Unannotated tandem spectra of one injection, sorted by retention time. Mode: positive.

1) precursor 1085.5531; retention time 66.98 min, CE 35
#mass/charge;I(rel)
723.252;13
953.595;31
957.494;20
971.957;100
989.666;30
996.559;17
1000.370;45
1018.916;20

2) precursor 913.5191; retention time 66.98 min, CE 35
#mass/charge;I(rel)
599.538;41
815.458;19
871.197;100

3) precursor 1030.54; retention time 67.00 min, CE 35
#mass/charge;I(rel)
410.415;75
460.760;82
480.510;68
868.250;100

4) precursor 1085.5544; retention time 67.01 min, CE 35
#mass/charge;I(rel)
563.451;29
595.223;21
756.408;100
774.166;20
896.489;36
1067.032;61

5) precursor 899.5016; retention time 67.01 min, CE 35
#mass/charge;I(rel)
459.159;26
461.287;100
520.685;21
555.510;26
633.621;22
691.873;29
729.505;49
816.051;23
825.946;51
839.800;27
862.637;35
863.354;16
880.398;62

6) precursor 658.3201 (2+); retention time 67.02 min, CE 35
#mass/charge;I(rel)
407.090;14
416.001;10
489.275;21
492.729;9
494.851;13
498.313;21
507.575;10
585.030;100
742.980;15
813.078;7
831.158;27
832.360;27
1006.791;43
1007.413;39

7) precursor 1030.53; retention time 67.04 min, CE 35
#mass/charge;I(rel)
906.609;34
957.341;100
968.749;16
994.719;20

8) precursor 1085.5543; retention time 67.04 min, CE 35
#mass/charge;I(rel)
442.483;50
748.738;34
836.546;100
998.511;79
1068.052;49

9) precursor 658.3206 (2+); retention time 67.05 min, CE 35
#mass/charge;I(rel)
401.684;9
407.057;16
436.531;12
494.107;9
495.030;44
498.464;13
503.575;10
567.729;13
577.040;21
583.370;11
585.132;100
640.585;9
831.325;37
1007.296;35

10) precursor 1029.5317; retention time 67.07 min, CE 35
#mass/charge;I(rel)
426.077;100
866.226;59
906.828;26

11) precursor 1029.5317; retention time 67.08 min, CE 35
#mass/charge;I(rel)
543.812;61
650.764;29
691.850;32
769.683;100
807.777;37

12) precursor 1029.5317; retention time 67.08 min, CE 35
#mass/charge;I(rel)
701.414;86
867.490;90
995.852;100
1000.733;72

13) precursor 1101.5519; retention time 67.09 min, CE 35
#mass/charge;I(rel)
383.949;100
416.356;57
911.044;36
941.455;42
1052.886;67

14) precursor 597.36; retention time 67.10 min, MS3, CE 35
#mass/charge;I(rel)
237.169;13
239.394;21
259.166;22
267.403;17
313.120;21
351.526;18
381.256;17
401.261;22
405.434;14
421.369;50
435.555;20
439.462;32
445.403;44
579.557;100

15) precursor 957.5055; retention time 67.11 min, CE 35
#mass/charge;I(rel)
338.718;3
403.480;4
421.317;24
423.249;4
439.254;66
455.882;7
456.832;10
579.534;7
597.381;100
614.610;10
615.211;36
632.691;14
795.206;29
940.765;3

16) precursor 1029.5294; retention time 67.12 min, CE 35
#mass/charge;I(rel)
984.403;100

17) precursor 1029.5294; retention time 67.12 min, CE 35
#mass/charge;I(rel)
318.010;29
478.987;48
582.323;100
595.514;57
932.175;14

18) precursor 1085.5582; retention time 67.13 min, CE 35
#mass/charge;I(rel)
689.200;8
690.339;14
853.528;15
877.306;13
881.796;6
938.935;22
999.389;100
1039.482;4
1041.456;24
1049.508;19
1066.763;9

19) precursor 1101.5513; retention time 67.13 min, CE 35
#mass/charge;I(rel)
928.641;100

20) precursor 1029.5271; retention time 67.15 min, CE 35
#mass/charge;I(rel)
532.757;66
995.342;100

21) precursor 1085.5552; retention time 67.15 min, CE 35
#mass/charge;I(rel)
690.344;8
691.160;13
852.450;17
898.708;9
925.423;6
974.023;3
995.738;7
999.346;100
1041.479;31
1049.584;10
1067.293;9

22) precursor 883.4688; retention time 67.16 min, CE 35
#mass/charge;I(rel)
425.275;11
624.957;24
638.324;11
667.763;27
724.267;33
818.423;16
822.716;9
828.715;11
834.937;100
864.579;89
877.468;99

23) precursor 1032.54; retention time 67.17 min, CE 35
#mass/charge;I(rel)
993.221;100

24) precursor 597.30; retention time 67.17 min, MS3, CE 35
#mass/charge;I(rel)
245.314;88
271.146;18
283.350;24
285.324;57
287.177;18
419.303;12
421.385;93
439.324;24
449.682;58
504.419;16
543.204;72
561.497;19
579.414;100

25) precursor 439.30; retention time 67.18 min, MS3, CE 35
#mass/charge;I(rel)
245.009;5
285.559;46
339.686;13
381.381;46
403.770;6
409.437;14
421.369;100

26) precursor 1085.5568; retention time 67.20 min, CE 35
#mass/charge;I(rel)
394.735;4
690.727;12
725.429;3
853.405;5
989.349;8
996.558;3
999.295;100
1040.921;11
1041.527;6

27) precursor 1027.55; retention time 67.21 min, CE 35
#mass/charge;I(rel)
747.216;43
788.485;54
854.443;70
884.732;100
922.181;70
942.354;40

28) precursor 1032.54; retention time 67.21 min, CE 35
#mass/charge;I(rel)
613.354;94
812.377;86
891.418;100

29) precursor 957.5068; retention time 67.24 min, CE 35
#mass/charge;I(rel)
439.290;47
441.311;49
457.819;62
501.152;35
597.300;94
598.610;32
599.433;100
616.147;61
617.399;35
621.757;54
634.602;57
797.265;40
899.724;30
944.116;73

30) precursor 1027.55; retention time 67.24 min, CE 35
#mass/charge;I(rel)
398.259;43
409.360;17
562.482;40
800.534;29
809.996;84
899.386;100

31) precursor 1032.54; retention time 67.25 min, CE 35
#mass/charge;I(rel)
1008.603;100

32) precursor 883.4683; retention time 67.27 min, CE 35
#mass/charge;I(rel)
323.100;42
422.307;20
536.484;31
543.324;21
639.396;15
643.077;26
669.597;100
702.795;30
783.447;32
864.684;21

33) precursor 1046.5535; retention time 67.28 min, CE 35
#mass/charge;I(rel)
1010.382;100

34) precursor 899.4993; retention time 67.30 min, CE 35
#mass/charge;I(rel)
385.297;100
881.506;94

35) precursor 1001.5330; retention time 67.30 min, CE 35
#mass/charge;I(rel)
464.393;23
599.130;100
687.528;15
928.802;24
939.272;51

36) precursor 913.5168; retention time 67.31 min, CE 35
#mass/charge;I(rel)
544.406;9
755.698;18
796.394;42
836.880;14
895.768;59
904.973;100

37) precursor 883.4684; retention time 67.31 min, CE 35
#mass/charge;I(rel)
423.369;85
429.461;57
449.909;10
581.266;25
686.241;63
703.257;96
724.515;100
794.232;15
810.510;24
822.568;40
826.006;13
846.963;92
865.731;76

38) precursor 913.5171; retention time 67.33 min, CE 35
#mass/charge;I(rel)
556.425;50
654.122;23
896.467;100

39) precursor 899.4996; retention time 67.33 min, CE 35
#mass/charge;I(rel)
460.254;67
556.408;100
740.626;59
857.504;51
865.775;52
881.766;71

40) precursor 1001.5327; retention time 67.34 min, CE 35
#mass/charge;I(rel)
599.671;35
839.543;23
854.105;48
982.960;100

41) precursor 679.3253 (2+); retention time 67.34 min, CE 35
#mass/charge;I(rel)
204.757;15
237.184;14
255.134;100
417.217;18
454.448;17
517.339;15
559.409;13
626.428;14
630.024;19
645.315;24
648.711;35
661.147;14
731.246;14
1069.227;16

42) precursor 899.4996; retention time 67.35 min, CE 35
#mass/charge;I(rel)
565.866;20
646.135;52
863.267;25
864.251;17
868.114;29
879.187;100
881.257;12

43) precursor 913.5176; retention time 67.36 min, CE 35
#mass/charge;I(rel)
481.921;25
782.733;71
870.809;55
874.213;100
875.149;30

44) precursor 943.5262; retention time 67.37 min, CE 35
#mass/charge;I(rel)
441.318;79
467.958;38
502.201;47
559.738;16
574.314;36
599.394;16
600.805;28
636.059;49
638.299;51
781.934;18
798.197;32
891.007;53
926.278;100
937.267;39

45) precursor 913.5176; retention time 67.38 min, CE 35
#mass/charge;I(rel)
404.793;20
765.713;54
843.768;100
855.377;59
894.439;24
897.693;22

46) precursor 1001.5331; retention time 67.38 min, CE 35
#mass/charge;I(rel)
658.129;24
687.550;100
836.970;11
854.184;26
855.347;20
953.009;90

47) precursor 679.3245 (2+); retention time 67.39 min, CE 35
#mass/charge;I(rel)
226.818;24
237.145;26
254.982;100
278.348;25
337.309;27
405.412;33
495.204;22
498.324;31
642.257;22
660.402;23
661.091;28
785.577;31
850.861;31
983.979;67

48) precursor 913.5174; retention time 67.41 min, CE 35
#mass/charge;I(rel)
447.587;100
605.527;20
897.953;18

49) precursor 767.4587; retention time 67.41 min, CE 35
#mass/charge;I(rel)
486.703;55
669.573;40
675.899;52
707.964;100
718.060;55

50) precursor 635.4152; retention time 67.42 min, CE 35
#mass/charge;I(rel)
462.377;4
494.407;100
518.507;4
561.817;6
575.407;6
603.307;36
617.224;11

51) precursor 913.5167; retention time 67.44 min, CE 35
#mass/charge;I(rel)
357.949;86
828.391;100

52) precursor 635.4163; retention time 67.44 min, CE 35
#mass/charge;I(rel)
186.169;5
333.240;4
421.408;4
494.384;100
575.277;13
603.436;58

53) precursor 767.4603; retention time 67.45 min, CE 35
#mass/charge;I(rel)
423.081;75
441.402;100
606.406;49
681.091;88

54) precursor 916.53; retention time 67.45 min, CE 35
#mass/charge;I(rel)
478.273;30
547.509;90
695.380;30
719.278;46
726.517;79
730.644;100
826.422;52
857.308;63

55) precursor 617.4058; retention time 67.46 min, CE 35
#mass/charge;I(rel)
215.124;7
281.221;4
377.395;4
409.343;4
423.314;20
440.926;4
511.239;4
581.622;14
585.399;12
589.313;4
599.322;100
605.104;8

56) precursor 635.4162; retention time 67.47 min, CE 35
#mass/charge;I(rel)
494.311;100
575.639;3
603.279;60
618.089;5

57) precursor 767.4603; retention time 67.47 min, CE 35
#mass/charge;I(rel)
441.398;47
454.457;20
731.323;30
749.491;100

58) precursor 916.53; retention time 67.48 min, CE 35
#mass/charge;I(rel)
300.257;31
424.953;23
602.599;62
698.146;100

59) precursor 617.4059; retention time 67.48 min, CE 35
#mass/charge;I(rel)
194.040;5
257.764;3
405.415;8
423.148;18
424.730;4
441.220;5
451.279;3
475.305;4
544.607;3
563.397;4
581.311;7
585.290;11
598.874;16
599.480;100

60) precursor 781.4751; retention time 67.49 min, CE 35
#mass/charge;I(rel)
738.478;100

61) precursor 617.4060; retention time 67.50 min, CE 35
#mass/charge;I(rel)
302.817;3
327.141;4
328.994;4
405.327;9
423.339;26
441.504;4
581.526;13
585.393;16
599.397;100

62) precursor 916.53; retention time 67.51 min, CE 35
#mass/charge;I(rel)
422.996;88
598.016;18
698.601;33
769.584;100

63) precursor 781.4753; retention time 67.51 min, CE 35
#mass/charge;I(rel)
551.245;79
554.458;100
735.755;53

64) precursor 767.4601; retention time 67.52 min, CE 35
#mass/charge;I(rel)
226.122;42
635.763;95
638.015;100

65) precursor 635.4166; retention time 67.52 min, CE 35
#mass/charge;I(rel)
280.867;13
459.284;12
494.416;45
495.289;100
576.276;13
601.151;8
604.471;54
618.450;16

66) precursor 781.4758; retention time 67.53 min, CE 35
#mass/charge;I(rel)
304.850;21
423.022;39
487.453;27
510.283;25
515.060;19
551.455;100
599.722;7
763.155;77
763.901;31

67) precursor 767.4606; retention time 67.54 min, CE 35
#mass/charge;I(rel)
442.170;100
478.697;68
600.118;46

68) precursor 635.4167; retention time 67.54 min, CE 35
#mass/charge;I(rel)
240.119;23
574.708;30
580.703;100
604.779;99
618.516;28
619.303;85

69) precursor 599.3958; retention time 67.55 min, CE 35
#mass/charge;I(rel)
203.205;5
217.055;4
247.165;5
281.234;4
295.193;5
351.168;9
365.313;6
379.113;4
383.307;5
405.375;31
423.329;71
441.271;47
563.403;6
581.456;100

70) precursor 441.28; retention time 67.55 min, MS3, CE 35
#mass/charge;I(rel)
197.719;4
203.445;8
217.404;3
259.175;13
301.281;7
363.309;3
365.422;7
383.401;8
393.635;9
405.451;7
411.449;3
423.350;100

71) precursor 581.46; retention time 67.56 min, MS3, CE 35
#mass/charge;I(rel)
213.345;15
269.197;19
281.345;19
283.406;30
295.305;17
321.175;21
403.746;15
405.468;100
429.491;15
443.368;18
447.467;24
457.589;18
545.486;26
563.441;42

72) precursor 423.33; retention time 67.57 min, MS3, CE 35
#mass/charge;I(rel)
175.143;21
203.262;26
208.136;21
215.205;35
217.258;27
241.392;18
283.149;24
309.396;40
313.412;39
323.516;16
353.320;24
370.967;29
395.337;24
405.483;100

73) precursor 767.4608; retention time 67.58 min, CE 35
#mass/charge;I(rel)
479.528;44
664.728;32
715.256;100

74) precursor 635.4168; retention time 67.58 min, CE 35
#mass/charge;I(rel)
352.893;86
495.530;36
576.728;61
604.391;100
618.783;77

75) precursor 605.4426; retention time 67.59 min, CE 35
#mass/charge;I(rel)
405.336;4
423.388;38
441.250;100
458.837;5
551.277;6
569.188;10

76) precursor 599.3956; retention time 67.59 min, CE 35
#mass/charge;I(rel)
203.116;4
215.208;4
227.239;7
351.077;8
365.308;7
379.309;8
383.259;5
403.320;4
405.423;30
419.164;3
421.404;6
423.464;50
441.344;44
581.444;100

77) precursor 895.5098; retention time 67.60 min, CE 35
#mass/charge;I(rel)
411.267;23
473.288;21
839.957;74
864.829;100

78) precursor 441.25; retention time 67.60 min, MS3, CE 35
#mass/charge;I(rel)
202.969;19
205.339;6
207.245;7
217.309;6
227.210;5
245.215;6
259.190;6
281.236;10
283.419;8
301.228;16
325.673;12
383.333;13
405.464;5
423.434;100

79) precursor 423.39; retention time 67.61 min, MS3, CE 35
#mass/charge;I(rel)
149.136;12
215.043;34
217.272;15
221.305;40
230.955;21
239.424;27
249.141;8
267.205;14
287.409;9
299.309;17
301.522;24
341.496;18
365.566;100
405.536;25

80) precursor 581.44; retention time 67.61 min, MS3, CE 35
#mass/charge;I(rel)
217.204;69
225.182;42
229.184;52
267.224;55
305.359;51
335.066;58
363.391;57
375.444;100
403.681;78
405.425;89
417.375;61
418.996;70
459.507;82
545.478;40

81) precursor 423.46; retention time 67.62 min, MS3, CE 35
#mass/charge;I(rel)
149.236;13
173.117;12
189.297;31
201.154;11
203.199;19
213.289;16
217.309;17
229.188;11
233.200;21
243.153;12
267.139;11
269.056;13
315.532;20
405.416;100

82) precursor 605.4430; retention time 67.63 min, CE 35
#mass/charge;I(rel)
405.313;3
423.413;34
441.253;100
551.228;7
569.439;6

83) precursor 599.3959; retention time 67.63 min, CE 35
#mass/charge;I(rel)
203.183;4
247.116;7
257.226;4
351.100;7
365.322;8
379.353;4
403.317;4
405.389;17
419.264;4
421.349;7
423.414;57
441.390;40
563.418;5
581.493;100

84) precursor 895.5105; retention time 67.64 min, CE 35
#mass/charge;I(rel)
677.593;100

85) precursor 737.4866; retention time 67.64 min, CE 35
#mass/charge;I(rel)
255.134;11
278.876;27
290.975;8
297.316;16
423.343;52
441.366;100
447.397;15
459.250;10
462.786;14
551.369;11
575.179;15
605.129;59
700.784;40
718.570;11

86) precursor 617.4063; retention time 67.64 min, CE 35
#mass/charge;I(rel)
241.071;10
249.018;6
311.143;4
405.013;7
424.258;23
437.360;5
518.731;5
545.207;7
585.547;10
586.329;100
599.668;15
600.394;51
601.126;6

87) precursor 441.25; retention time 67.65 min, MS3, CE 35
#mass/charge;I(rel)
189.233;6
195.209;4
205.539;7
215.310;6
233.295;6
245.015;10
253.355;4
261.193;5
273.282;4
275.290;7
383.499;8
405.653;14
423.434;100
426.747;5

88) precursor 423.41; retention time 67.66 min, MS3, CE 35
#mass/charge;I(rel)
155.004;32
162.733;34
185.263;35
187.225;87
191.179;38
203.093;100
219.186;27
227.214;35
239.140;71
245.200;29
255.227;34
313.353;49
339.402;26
405.507;66

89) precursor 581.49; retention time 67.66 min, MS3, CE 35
#mass/charge;I(rel)
200.124;31
215.387;39
226.511;25
253.222;50
269.435;34
281.120;30
363.429;100
403.667;32
405.497;90
431.338;28
433.670;30
445.435;25
525.515;24
563.349;66

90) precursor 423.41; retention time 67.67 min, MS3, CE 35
#mass/charge;I(rel)
146.954;21
175.050;24
177.076;50
201.239;77
207.321;39
217.156;26
219.255;38
229.193;53
255.200;22
257.407;23
287.531;32
349.403;23
365.348;35
405.374;100

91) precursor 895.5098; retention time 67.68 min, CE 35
#mass/charge;I(rel)
310.425;100
470.825;16

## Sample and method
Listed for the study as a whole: food metagenome, blank sample
MS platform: LTQ-FT (Thermo Fisher Scientific)
Sample: organism: food metagenome; food: Tofu
Dataset: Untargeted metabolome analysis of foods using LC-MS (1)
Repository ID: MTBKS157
